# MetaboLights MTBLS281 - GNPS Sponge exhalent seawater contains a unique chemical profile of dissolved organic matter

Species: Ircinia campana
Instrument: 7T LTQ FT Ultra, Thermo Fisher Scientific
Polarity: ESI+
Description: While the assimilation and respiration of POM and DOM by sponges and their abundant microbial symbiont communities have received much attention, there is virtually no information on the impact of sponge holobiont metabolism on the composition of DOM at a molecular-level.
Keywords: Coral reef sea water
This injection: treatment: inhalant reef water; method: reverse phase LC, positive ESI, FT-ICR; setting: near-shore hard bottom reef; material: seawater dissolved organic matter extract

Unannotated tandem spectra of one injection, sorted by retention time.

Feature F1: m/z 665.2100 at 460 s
198.0483 (3), 403.1195 (3), 470.2752 (4), 485.2557 (5), 567.1210 (6), 585.1188 (4), 587.3745 (5), 591.2300 (4), 602.1297 (4), 603.1793 (19), 604.0659 (9), 605.3652 (7), 611.0717 (6), 619.2021 (7), 620.6112 (5), 621.1432 (13), 628.0887 (10), 629.1977 (17), 630.1389 (16), 633.0848 (5), 633.9203 (5), 635.0956 (6), 636.3190 (37), 642.9927 (4), 646.1670 (28), 647.0438 (100), 647.9938 (22), 655.7626 (5)

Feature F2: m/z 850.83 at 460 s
356.1356 (6), 385.0584 (5), 393.8956 (5), 405.9037 (7), 544.9852 (6), 627.7960 (6), 673.9920 (10), 686.1577 (9), 762.2570 (10), 768.3234 (8), 770.1349 (17), 771.3089 (6), 773.2897 (10), 778.0581 (7), 786.6002 (12), 788.1417 (20), 788.7047 (5), 795.8809 (9), 800.1684 (6), 806.2479 (12), 807.0914 (18), 814.1404 (35), 815.1591 (30), 820.2298 (7), 829.2018 (6), 832.0853 (100), 833.0492 (58), 838.8575 (9)

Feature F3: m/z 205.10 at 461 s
126.9576 (6), 133.8929 (4), 136.9841 (4), 144.9605 (4), 149.0318 (7), 159.0981 (91), 160.1267 (7), 161.1272 (27), 161.9061 (4), 163.0901 (14), 168.9222 (4), 173.0012 (18), 175.2168 (5), 176.1013 (14), 177.0582 (38), 186.9704 (100), 187.9079 (14), 190.0417 (7)

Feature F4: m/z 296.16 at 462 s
162.0705 (100), 163.0144 (2), 166.0539 (2), 172.1382 (2), 178.0542 (2), 195.0044 (2), 196.1841 (3), 204.1362 (4), 208.1279 (2), 218.1701 (3), 222.0428 (2), 224.1121 (2), 232.0759 (2), 234.0320 (6), 235.2289 (2), 236.0872 (16), 237.1095 (2), 238.2036 (2), 249.1040 (3), 250.1074 (12), 251.1418 (2), 252.1024 (6), 260.0708 (6), 264.0498 (3), 268.0515 (2), 277.0890 (15), 278.1137 (83), 278.9965 (7)

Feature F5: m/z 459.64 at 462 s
313.0574 (2), 328.1501 (2), 353.1397 (3), 370.2026 (3), 378.2489 (3), 380.2758 (3), 387.2875 (3), 395.9528 (6), 397.1621 (10), 398.0325 (6), 399.1109 (5), 400.1463 (8), 413.1866 (11), 414.0680 (11), 415.2267 (15), 416.1592 (12), 422.7338 (3), 423.2430 (14), 424.0907 (14), 425.0456 (8), 427.0948 (6), 428.1107 (4), 431.3110 (3), 432.2481 (3), 441.0699 (95), 442.1720 (100), 443.0850 (10), 451.0004 (3)

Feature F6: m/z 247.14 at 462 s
163.9458 (2), 165.0697 (1), 173.0737 (3), 175.1378 (2), 186.1626 (1), 187.1215 (2), 188.0672 (7), 189.1059 (2), 190.0899 (2), 199.9391 (1), 201.0266 (9), 202.1433 (9), 203.0431 (22), 204.2402 (4), 205.1787 (3), 206.1547 (1), 210.8760 (2), 215.1181 (3), 216.2285 (3), 217.2097 (2), 219.1487 (18), 225.1057 (2), 228.2343 (2), 229.1116 (100), 230.1473 (16), 231.1241 (2), 232.2671 (5), 238.1197 (2)

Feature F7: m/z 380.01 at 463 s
163.1098 (3), 261.9801 (1), 264.0914 (2), 274.9872 (4), 276.0318 (5), 289.9500 (6), 291.1491 (2), 292.1630 (2), 306.0001 (2), 307.3474 (1), 315.1881 (1), 316.1345 (5), 317.1101 (1), 318.0367 (10), 319.1177 (2), 320.1305 (3), 333.0913 (4), 334.0406 (11), 335.0792 (5), 336.1395 (7), 343.3470 (1), 344.1526 (4), 348.2656 (1), 351.2115 (1), 352.2043 (2), 361.2216 (22), 362.0567 (100), 363.1715 (5)

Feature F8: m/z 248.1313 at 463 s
135.0089 (3), 143.1073 (3), 150.0313 (8), 155.1347 (6), 158.9811 (5), 167.0002 (20), 175.2261 (3), 179.0782 (6), 184.0941 (35), 185.0706 (3), 186.1055 (5), 187.1030 (4), 188.1832 (6), 190.1446 (3), 195.0850 (3), 196.1787 (5), 198.0958 (63), 202.0302 (100), 203.1123 (7), 204.0601 (11), 205.0896 (3), 205.9920 (5), 212.1946 (3), 213.0426 (6), 220.1131 (10), 229.2661 (12), 230.1187 (90), 231.0650 (15)

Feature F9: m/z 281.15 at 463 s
116.0002 (3), 147.0565 (10), 164.9849 (56), 178.9413 (4), 181.0421 (4), 182.9971 (31), 192.1133 (3), 193.0685 (4), 195.1323 (3), 207.1672 (5), 208.0570 (4), 209.0385 (3), 216.9464 (4), 218.9681 (8), 221.0249 (10), 234.2828 (4), 235.0972 (15), 236.1630 (4), 237.1359 (28), 238.0706 (5), 239.2175 (4), 245.2524 (11), 249.0319 (12), 252.1210 (4), 253.0076 (9), 262.1523 (30), 263.0449 (100), 264.0378 (11)

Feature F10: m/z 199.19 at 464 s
69.0524 (4), 80.9787 (5), 85.9187 (4), 95.0219 (4), 96.0522 (4), 97.0008 (5), 106.8924 (4), 111.0188 (5), 121.9452 (6), 123.0853 (7), 124.8698 (8), 125.9429 (4), 128.1160 (4), 139.0874 (7), 153.0030 (16), 154.1189 (6), 155.0671 (5), 156.1686 (4), 156.9900 (9), 157.9502 (11), 162.9842 (16), 166.9507 (10), 168.9629 (5), 169.9782 (91), 171.0766 (22), 181.0004 (100), 181.9251 (13), 184.0977 (4)

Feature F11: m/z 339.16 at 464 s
236.2539 (1), 249.0768 (2), 250.1437 (2), 251.1503 (1), 267.0440 (1), 275.1229 (1), 276.2297 (1), 277.1305 (2), 278.1733 (2), 279.0709 (4), 280.0885 (1), 285.0993 (1), 292.0735 (2), 293.1746 (8), 294.0970 (4), 295.0748 (7), 296.1198 (3), 297.0685 (1), 302.1241 (1), 303.0692 (7), 303.9272 (1), 307.2512 (4), 310.3450 (1), 310.9999 (3), 320.2124 (11), 321.1294 (56), 322.0882 (100), 330.3775 (2)

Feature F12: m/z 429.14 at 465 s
269.0137 (3), 324.0678 (3), 340.1626 (4), 341.2203 (3), 346.9587 (3), 349.0435 (4), 351.1312 (3), 365.0384 (4), 366.2451 (4), 367.1369 (8), 368.2045 (5), 369.1079 (6), 370.2514 (3), 382.2189 (5), 383.0239 (14), 384.2727 (14), 385.2415 (16), 386.1830 (5), 392.1298 (7), 393.0998 (16), 394.1996 (5), 397.0736 (4), 398.2354 (4), 401.1564 (4), 410.1743 (40), 411.1028 (100), 412.2064 (32), 419.9249 (6)

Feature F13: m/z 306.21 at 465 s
178.1621 (3), 190.1087 (5), 202.1716 (3), 204.9810 (3), 215.2057 (4), 218.1638 (4), 220.1833 (5), 228.0935 (3), 232.1025 (17), 234.1517 (3), 244.0660 (7), 245.1522 (3), 246.0281 (8), 247.2112 (3), 248.1682 (4), 260.1465 (28), 261.2331 (6), 262.1155 (16), 263.0636 (5), 264.1367 (3), 270.1234 (7), 271.0669 (3), 274.0904 (4), 275.1096 (3), 278.0352 (6), 287.1881 (11), 288.1418 (100), 289.0785 (21)

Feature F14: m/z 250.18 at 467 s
136.0411 (1), 160.0976 (2), 164.1678 (2), 174.0575 (2), 176.1291 (3), 178.0502 (4), 180.0774 (2), 187.1886 (2), 188.1682 (2), 189.2267 (2), 190.1689 (6), 190.9516 (2), 192.1492 (3), 193.1125 (1), 194.0337 (4), 197.9911 (2), 204.1099 (11), 205.0969 (3), 206.0383 (7), 207.1078 (3), 208.1102 (3), 214.0407 (2), 218.2073 (4), 222.1022 (3), 231.2160 (1), 232.0651 (100), 233.1458 (8), 240.7412 (2)

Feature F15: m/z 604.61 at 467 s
291.1664 (3), 403.2264 (3), 425.1466 (2), 440.3848 (2), 462.3191 (3), 477.0703 (4), 507.2010 (2), 522.3373 (7), 524.2642 (4), 532.2124 (2), 541.1223 (6), 542.1682 (11), 543.2471 (3), 550.2219 (5), 551.1184 (4), 554.8737 (2), 559.1676 (5), 560.1823 (20), 561.1812 (5), 568.1917 (15), 569.0171 (15), 572.8439 (3), 576.3173 (3), 582.2866 (7), 586.1429 (100), 587.1489 (61), 588.1744 (13), 595.1370 (3)

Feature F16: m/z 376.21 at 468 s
218.1218 (2), 248.1601 (1), 270.1586 (2), 278.0355 (2), 284.1985 (1), 286.1542 (2), 287.2720 (1), 288.2309 (1), 290.2144 (1), 296.2585 (1), 302.0513 (2), 312.1742 (4), 313.1999 (2), 314.1931 (42), 315.2622 (9), 316.0938 (3), 330.1475 (11), 331.2663 (4), 332.1449 (8), 333.2789 (2), 340.1718 (7), 341.0691 (5), 343.9970 (2), 348.1628 (7), 349.1819 (1), 357.2253 (10), 358.2155 (100), 359.1323 (27)

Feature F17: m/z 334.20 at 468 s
205.1000 (25), 216.1072 (3), 218.1124 (3), 230.1499 (4), 231.0880 (4), 234.0567 (3), 243.2419 (3), 246.2511 (4), 248.1844 (5), 262.1130 (6), 269.9816 (3), 272.2616 (5), 273.1227 (3), 274.1189 (11), 275.1172 (5), 276.1491 (4), 288.1413 (17), 289.1237 (7), 290.1447 (13), 291.0956 (2), 292.1749 (4), 298.1571 (12), 299.0154 (6), 302.0477 (7), 306.0798 (3), 316.1579 (100), 317.0485 (35), 324.6597 (3)

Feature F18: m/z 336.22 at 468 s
205.1481 (4), 206.0292 (8), 216.9851 (2), 232.1739 (2), 236.0743 (2), 246.0499 (3), 248.1035 (3), 254.1837 (3), 262.1385 (4), 264.1359 (2), 272.1892 (4), 274.1699 (9), 276.1781 (10), 277.1042 (2), 278.1783 (5), 290.1055 (17), 291.1005 (4), 292.1187 (13), 293.1615 (2), 294.1719 (2), 300.0986 (10), 301.1785 (4), 304.0905 (4), 308.1389 (3), 318.1212 (100), 319.1116 (22), 327.0276 (2), 327.7078 (2)

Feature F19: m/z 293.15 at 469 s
166.1370 (2), 180.0441 (2), 189.1887 (2), 190.2127 (2), 204.1558 (2), 218.0670 (4), 219.1297 (2), 219.9380 (2), 220.9892 (3), 229.1547 (3), 230.1140 (2), 231.1274 (14), 232.1012 (3), 233.1444 (6), 234.0576 (3), 246.1890 (7), 247.2054 (12), 248.0910 (5), 249.0874 (8), 251.1974 (2), 257.1933 (5), 261.0359 (4), 263.2284 (4), 264.1544 (2), 265.2029 (6), 274.2327 (18), 275.0952 (100), 276.1729 (7)

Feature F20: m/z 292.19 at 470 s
178.2221 (5), 190.1023 (5), 190.9932 (3), 192.1086 (8), 203.1202 (2), 204.1085 (4), 206.0552 (3), 218.1487 (5), 220.0213 (6), 228.2188 (3), 230.1300 (8), 231.0851 (2), 232.0815 (9), 233.2126 (6), 234.0716 (3), 246.0872 (23), 246.9975 (6), 248.0719 (12), 249.2273 (3), 250.0276 (4), 256.0862 (6), 260.0216 (6), 261.0315 (3), 264.1510 (12), 273.1003 (4), 274.1477 (100), 275.1372 (24), 283.0479 (3)

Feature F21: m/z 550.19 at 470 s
416.2893 (2), 436.2547 (3), 450.9611 (3), 468.1531 (3), 469.0423 (4), 470.1799 (3), 479.2495 (3), 488.2393 (8), 488.9454 (2), 489.5208 (3), 490.1436 (5), 491.1257 (2), 496.1570 (4), 496.9655 (3), 503.9595 (7), 505.2657 (12), 506.2020 (11), 507.1657 (4), 513.4493 (3), 514.1988 (17), 515.0285 (10), 517.4733 (4), 518.4578 (4), 521.1629 (2), 531.2443 (26), 532.1809 (100), 533.1115 (20), 540.6656 (5)

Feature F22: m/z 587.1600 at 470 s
440.2402 (4), 459.2871 (2), 472.2741 (2), 473.2441 (4), 506.3554 (4), 507.1596 (10), 513.9192 (3), 524.1611 (5), 525.2751 (8), 526.3632 (3), 527.9655 (5), 532.2572 (3), 533.1155 (3), 540.2692 (3), 541.0557 (6), 542.1719 (8), 543.1796 (15), 544.2305 (8), 546.5797 (4), 550.2961 (4), 551.0593 (15), 552.1664 (14), 555.1736 (3), 558.8757 (3), 568.2623 (39), 569.1253 (100), 570.2111 (25), 578.7744 (3)

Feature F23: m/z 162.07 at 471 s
118.9600 (14), 119.8606 (38), 126.0410 (1), 133.9615 (1), 136.9865 (1), 137.8336 (1), 144.0639 (1), 146.9211 (1), 162.0672 (100)

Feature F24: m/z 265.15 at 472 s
149.8720 (1), 152.0439 (1), 152.9576 (1), 161.8583 (1), 176.0982 (3), 177.1454 (2), 178.1192 (1), 191.1076 (1), 201.1110 (1), 202.0375 (1), 203.0928 (9), 204.1003 (4), 205.0312 (5), 205.8708 (1), 207.0806 (2), 209.0384 (3), 219.1362 (11), 220.1373 (4), 221.1386 (16), 222.2141 (2), 223.1525 (3), 229.1267 (4), 230.1849 (6), 233.0729 (2), 237.0691 (5), 246.9829 (100), 248.0933 (14), 256.1698 (1)

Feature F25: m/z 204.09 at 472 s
125.9724 (35), 127.1448 (1), 129.0633 (1), 133.9777 (2), 136.0124 (14), 137.9271 (9), 143.1191 (1), 144.0211 (7), 148.0986 (5), 153.9489 (2), 157.9807 (5), 159.0822 (2), 159.9359 (4), 161.0152 (3), 162.1512 (9), 163.0337 (1), 168.0510 (25), 168.8945 (4), 172.2129 (5), 174.2162 (1), 174.9934 (1), 176.0800 (11), 185.9968 (100), 187.0456 (10), 189.0582 (5), 195.1280 (7), 201.8747 (1)

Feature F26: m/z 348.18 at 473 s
175.9897 (2), 205.1715 (2), 222.0815 (2), 261.1832 (3), 262.2315 (3), 266.1363 (2), 268.1172 (2), 270.2418 (2), 274.1502 (6), 284.1693 (4), 284.9377 (3), 286.1774 (6), 287.0090 (3), 288.1270 (5), 289.2040 (4), 290.2282 (2), 302.2346 (13), 303.1546 (7), 304.2473 (15), 305.1106 (4), 312.1113 (9), 313.0300 (10), 316.2051 (4), 320.0825 (3), 329.2303 (10), 330.1479 (100), 331.0647 (28), 339.1353 (4)

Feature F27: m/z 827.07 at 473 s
351.0576 (6), 400.2260 (6), 654.4476 (7), 661.9332 (5), 710.2087 (6), 718.3192 (6), 720.3838 (7), 726.2890 (17), 746.7126 (7), 760.8499 (5), 764.5401 (10), 765.3198 (27), 777.0612 (6), 777.9547 (9), 780.7200 (10), 781.3390 (8), 782.2692 (10), 782.9512 (16), 786.3826 (9), 790.4539 (14), 791.2582 (11), 794.2720 (7), 804.6077 (14), 805.2167 (6), 808.0863 (64), 809.1180 (100), 809.9773 (8), 817.3688 (7)

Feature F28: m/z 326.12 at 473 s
180.1135 (2), 210.0930 (2), 218.1035 (2), 246.2555 (2), 248.1220 (3), 258.0808 (2), 262.0661 (3), 263.0496 (3), 264.3197 (6), 265.1240 (2), 266.0746 (7), 267.0380 (2), 268.1253 (6), 269.1341 (13), 270.0978 (4), 271.9151 (2), 280.1352 (13), 281.0751 (5), 282.1845 (10), 290.0917 (17), 291.1379 (2), 294.2359 (6), 298.2196 (4), 307.1660 (6), 308.0817 (100), 309.1133 (18), 316.6946 (3), 317.8460 (2)

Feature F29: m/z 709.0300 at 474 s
523.1154 (5), 548.0400 (3), 561.9163 (4), 562.4217 (4), 585.2242 (6), 589.5342 (3), 620.2501 (3), 628.7380 (4), 636.4778 (4), 644.5540 (4), 646.2767 (4), 647.3223 (10), 654.3665 (4), 662.2434 (10), 663.1806 (6), 664.1235 (20), 665.1562 (16), 665.7172 (4), 672.2366 (20), 672.9953 (20), 673.8459 (5), 676.2527 (4), 686.9114 (7), 690.2831 (75), 691.1299 (100), 692.2050 (17), 697.3790 (3), 700.2703 (7)

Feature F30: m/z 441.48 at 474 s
341.1989 (3), 352.1943 (4), 361.0358 (4), 367.0835 (3), 369.2264 (3), 377.0176 (4), 379.0436 (6), 379.7339 (2), 380.3982 (5), 381.3251 (3), 382.2141 (4), 388.1285 (4), 391.1389 (2), 395.0581 (15), 396.1338 (9), 397.0898 (13), 398.0811 (7), 399.1603 (4), 405.0396 (16), 406.0473 (12), 409.0005 (5), 410.2368 (3), 414.1086 (4), 423.1289 (100), 424.1272 (60), 425.1275 (10), 431.6877 (3), 432.2259 (4)

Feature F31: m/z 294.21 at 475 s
147.1685 (2), 148.1287 (2), 149.0632 (2), 162.0508 (2), 175.1414 (2), 176.1575 (2), 191.1549 (2), 194.1586 (3), 208.2667 (3), 220.1093 (3), 230.1048 (2), 232.1335 (5), 233.1644 (3), 234.2424 (6), 235.1225 (3), 236.1644 (6), 248.0779 (7), 249.0784 (3), 250.1334 (8), 251.0660 (3), 258.1215 (5), 259.1393 (3), 261.9557 (4), 266.1558 (4), 266.9757 (2), 275.2810 (9), 276.1147 (100), 277.0885 (12)

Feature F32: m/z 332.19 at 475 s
148.1229 (2), 189.0535 (3), 202.1349 (2), 218.0095 (3), 236.1460 (2), 240.2362 (2), 246.2446 (2), 254.1273 (2), 258.1204 (6), 260.2866 (5), 262.1384 (2), 268.2177 (3), 269.0379 (2), 270.1325 (8), 272.0736 (8), 276.1722 (2), 278.2751 (2), 286.0739 (16), 287.0705 (6), 288.1349 (16), 289.1489 (3), 290.1285 (4), 296.1720 (12), 297.0363 (3), 300.0337 (5), 304.1139 (6), 314.1421 (100), 315.1204 (23)

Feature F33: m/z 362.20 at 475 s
232.2292 (3), 246.1437 (3), 272.1764 (4), 274.1357 (6), 276.1354 (3), 286.1087 (3), 287.9306 (5), 290.0283 (3), 298.2765 (6), 299.1316 (5), 300.1826 (11), 301.1043 (5), 302.1037 (10), 304.0510 (3), 315.1569 (3), 316.2105 (14), 317.1271 (13), 318.2325 (58), 319.1653 (11), 325.3531 (3), 326.1388 (14), 326.9733 (8), 330.2720 (3), 334.0520 (4), 335.1927 (3), 343.1761 (20), 344.1433 (100), 345.0962 (42)

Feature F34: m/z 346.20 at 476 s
164.0244 (7), 188.1432 (5), 202.1658 (5), 214.2107 (3), 228.1841 (3), 232.0935 (4), 234.0674 (16), 246.0917 (5), 248.0720 (53), 249.2242 (5), 256.1230 (4), 260.1736 (3), 272.1138 (7), 282.0735 (4), 284.1306 (11), 286.1328 (7), 287.1787 (6), 300.1452 (28), 301.1243 (9), 302.1624 (31), 303.0914 (4), 310.1550 (11), 311.1535 (9), 314.1752 (6), 318.1561 (7), 328.0646 (100), 329.0461 (45), 337.0647 (5)

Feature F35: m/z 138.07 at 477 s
55.9316 (3), 67.0607 (3), 68.9743 (3), 69.9736 (2), 71.9448 (1), 78.0438 (2), 81.9523 (6), 95.9501 (39), 97.0546 (14), 97.9991 (3), 109.9191 (100), 119.9842 (62), 120.9987 (18), 123.1442 (5), 124.0423 (5)

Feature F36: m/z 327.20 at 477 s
132.9861 (62), 176.9639 (23), 182.0658 (2), 195.0614 (3), 199.0997 (3), 220.9833 (13), 239.2087 (11), 245.0403 (4), 247.0895 (5), 253.1288 (3), 255.1240 (4), 263.1727 (9), 264.0475 (2), 265.0977 (5), 266.0000 (3), 267.0912 (5), 281.1035 (21), 282.1592 (6), 283.1347 (27), 284.1364 (2), 291.0745 (15), 292.1465 (4), 294.9619 (5), 299.1033 (5), 308.1346 (8), 309.0365 (100), 310.1206 (22), 317.9416 (7)

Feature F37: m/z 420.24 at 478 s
278.2186 (1), 322.2518 (2), 329.9774 (1), 334.2275 (2), 340.0956 (1), 346.2192 (2), 356.1268 (1), 357.1913 (2), 358.1656 (4), 359.2160 (3), 360.1474 (4), 361.0683 (2), 362.2569 (2), 366.9921 (2), 374.1493 (14), 375.0665 (3), 376.2205 (13), 377.2836 (4), 384.2024 (12), 385.0532 (5), 388.2208 (2), 390.2201 (2), 392.1567 (2), 393.2711 (2), 401.3685 (4), 402.1498 (100), 403.1714 (22), 410.6772 (3)

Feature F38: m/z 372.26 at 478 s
258.1438 (2), 282.1905 (2), 285.1180 (2), 291.1168 (2), 291.9807 (2), 299.0975 (2), 307.9969 (2), 309.0024 (3), 310.2219 (4), 311.1918 (2), 312.0308 (5), 318.1339 (2), 318.9532 (3), 326.1308 (8), 327.1420 (100), 328.1367 (10), 329.2071 (3), 330.1055 (2), 335.1384 (2), 336.1064 (7), 337.0305 (5), 340.1510 (4), 344.1633 (4), 345.2002 (2), 353.2844 (7), 354.1204 (74), 355.0545 (33), 363.3319 (3)

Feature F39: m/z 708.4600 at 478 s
259.2101 (3), 414.8999 (3), 440.2877 (4), 488.0929 (4), 566.8352 (5), 584.2013 (3), 592.2006 (3), 602.6827 (5), 604.5302 (4), 617.2864 (6), 628.3094 (4), 642.5103 (3), 646.1174 (9), 648.1758 (13), 654.2585 (9), 662.9908 (17), 664.2256 (14), 664.8066 (4), 665.4906 (11), 671.2919 (4), 672.1567 (26), 673.0016 (12), 676.2349 (4), 689.6544 (5), 690.1637 (100), 691.1122 (30), 692.1735 (7), 698.5764 (11)

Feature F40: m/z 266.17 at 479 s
152.0432 (1), 160.0004 (3), 173.1436 (1), 178.0501 (4), 180.0322 (2), 188.0688 (2), 190.2410 (2), 192.1278 (2), 196.1095 (1), 204.1007 (4), 206.1312 (4), 208.0695 (1), 216.0296 (6), 220.0693 (8), 222.0589 (5), 230.0899 (4), 234.1591 (32), 236.9546 (1), 238.1583 (4), 248.1080 (100), 249.1543 (4)

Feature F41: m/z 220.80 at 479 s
94.9068 (5), 121.0856 (4), 136.9743 (17), 149.9870 (4), 160.1632 (4), 161.1241 (8), 162.0438 (4), 163.0229 (4), 164.1756 (6), 174.1537 (11), 175.0642 (16), 176.0568 (11), 176.9940 (18), 178.0409 (17), 179.0520 (8), 188.1289 (9), 188.8925 (4), 190.0442 (9), 191.1741 (7), 192.0586 (10), 193.0132 (13), 202.0723 (64), 203.1365 (100), 204.0697 (11), 205.0752 (14), 205.8750 (4), 211.2654 (5), 211.9593 (6)

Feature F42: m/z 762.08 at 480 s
400.1986 (5), 449.1703 (4), 555.1580 (4), 563.3469 (4), 587.2667 (4), 628.1276 (8), 660.2369 (9), 683.9677 (5), 697.3997 (5), 699.0196 (7), 700.2887 (9), 702.3814 (5), 707.7850 (6), 709.1707 (11), 709.6891 (6), 716.1844 (6), 717.1400 (5), 717.9604 (25), 719.1205 (5), 725.5132 (6), 726.2815 (16), 727.0772 (8), 730.1365 (10), 731.0444 (7), 737.8580 (4), 743.2303 (72), 744.1978 (100), 745.1349 (8)

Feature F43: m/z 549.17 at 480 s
367.4317 (3), 387.2845 (3), 393.0849 (4), 467.0575 (3), 469.1641 (5), 474.7944 (4), 478.4656 (3), 485.0414 (3), 487.2835 (11), 488.2413 (5), 489.2841 (4), 490.0848 (3), 502.0573 (3), 503.2079 (5), 504.2213 (14), 505.2730 (18), 506.1885 (3), 508.1305 (3), 512.2401 (8), 513.1239 (19), 514.1158 (7), 516.9592 (6), 521.0276 (4), 530.2957 (38), 531.1761 (100), 532.1667 (22), 539.6762 (3), 540.7322 (5)

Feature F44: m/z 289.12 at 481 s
189.0106 (1), 201.2274 (1), 214.9880 (1), 217.0817 (2), 218.1535 (2), 227.2023 (2), 228.1130 (3), 229.1863 (2), 230.1885 (2), 231.2888 (1), 233.1435 (2), 242.1467 (1), 243.0727 (6), 244.1755 (3), 245.1307 (11), 246.1917 (1), 247.0462 (2), 252.0978 (1), 253.1278 (24), 257.1499 (1), 259.2342 (2), 261.0063 (3), 270.1754 (11), 271.1156 (100), 271.9983 (3)

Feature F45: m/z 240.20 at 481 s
152.1919 (1), 163.1706 (4), 166.0431 (100), 170.0915 (2), 180.0077 (8), 181.0159 (1), 183.9559 (1), 194.1134 (10), 195.1105 (2), 196.2322 (2), 198.1398 (1), 205.0457 (2), 208.0628 (14), 210.9296 (1), 212.0760 (6), 213.1159 (1), 219.1287 (2), 222.0705 (58), 222.9973 (8), 226.0214 (1), 230.8643 (1)

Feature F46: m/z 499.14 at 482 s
281.1657 (2), 353.1396 (2), 399.2498 (2), 410.1762 (2), 411.2478 (2), 417.3090 (2), 419.2088 (5), 435.2173 (3), 436.2351 (5), 437.1735 (6), 438.2628 (3), 439.0805 (4), 444.8468 (2), 445.5139 (4), 453.1028 (8), 454.2288 (8), 455.1942 (22), 462.1764 (4), 463.0361 (20), 463.8314 (5), 467.1207 (6), 468.3187 (2), 471.1647 (5), 480.2608 (13), 481.0848 (100), 482.0642 (28), 489.6906 (5), 490.5398 (4)

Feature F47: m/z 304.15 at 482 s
150.1179 (2), 191.1879 (2), 200.2277 (2), 215.0587 (2), 216.1098 (3), 218.1030 (2), 230.1458 (5), 232.1826 (2), 240.2408 (2), 241.2355 (2), 242.1997 (4), 244.0931 (7), 245.2775 (3), 246.0984 (3), 257.1143 (2), 258.0749 (81), 259.1975 (5), 260.2025 (14), 261.2176 (2), 262.1699 (2), 268.1684 (6), 269.0762 (2), 272.0480 (3), 274.0607 (2), 276.1562 (7), 285.1981 (11), 286.1426 (100), 287.0583 (14)

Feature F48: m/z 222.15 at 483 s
102.8995 (9), 120.9656 (86), 130.9427 (100), 132.8270 (1), 135.0273 (5), 136.0893 (2), 138.1326 (1), 147.0312 (1), 148.0442 (2), 149.9528 (2), 151.0038 (2), 151.9964 (4), 161.0774 (2), 161.9486 (3), 163.0239 (70), 164.0573 (4), 166.0689 (3), 176.0138 (8), 177.0785 (3), 178.0172 (4), 179.2251 (1), 180.1003 (3), 190.0609 (2), 194.1033 (3), 203.0622 (9), 204.0779 (55), 205.0512 (9)

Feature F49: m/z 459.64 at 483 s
287.2754 (3), 354.2699 (3), 372.2613 (5), 376.9848 (3), 379.0945 (7), 384.0207 (3), 388.0949 (3), 395.0463 (7), 396.1799 (5), 397.2024 (5), 398.1357 (10), 399.1317 (3), 400.0797 (6), 405.1239 (3), 413.0231 (9), 414.1989 (12), 415.1428 (20), 416.2084 (14), 423.1067 (14), 424.0676 (15), 425.0738 (8), 427.0624 (5), 428.2837 (6), 441.0545 (100), 442.1100 (97), 442.9967 (15), 450.3140 (6), 451.1482 (4)

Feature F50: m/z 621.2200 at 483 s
325.1358 (3), 326.2956 (3), 493.4361 (3), 504.9949 (6), 531.4871 (2), 541.2542 (4), 558.4238 (2), 559.0457 (8), 560.1974 (3), 561.3755 (3), 567.1578 (2), 567.9850 (5), 574.5421 (4), 575.1234 (5), 576.0800 (11), 576.7582 (3), 577.3452 (13), 585.0765 (22), 585.9255 (9), 589.0808 (4), 592.2564 (3), 593.1068 (4), 598.7579 (5), 602.2064 (12), 603.0162 (100), 604.0748 (24), 604.7988 (8), 612.0790 (3)

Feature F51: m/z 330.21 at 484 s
123.0172 (2), 151.1125 (2), 226.1821 (3), 228.0479 (2), 231.1882 (2), 234.9970 (2), 242.1360 (2), 243.1633 (2), 250.2184 (2), 252.1531 (2), 266.0971 (2), 268.1605 (4), 269.2371 (2), 270.1208 (6), 271.1478 (7), 272.1554 (9), 284.1744 (9), 285.1868 (7), 286.1384 (16), 287.1018 (3), 288.1927 (2), 294.0445 (9), 294.9790 (5), 298.0549 (5), 302.0450 (5), 312.0846 (100), 313.1390 (19), 321.1372 (4)
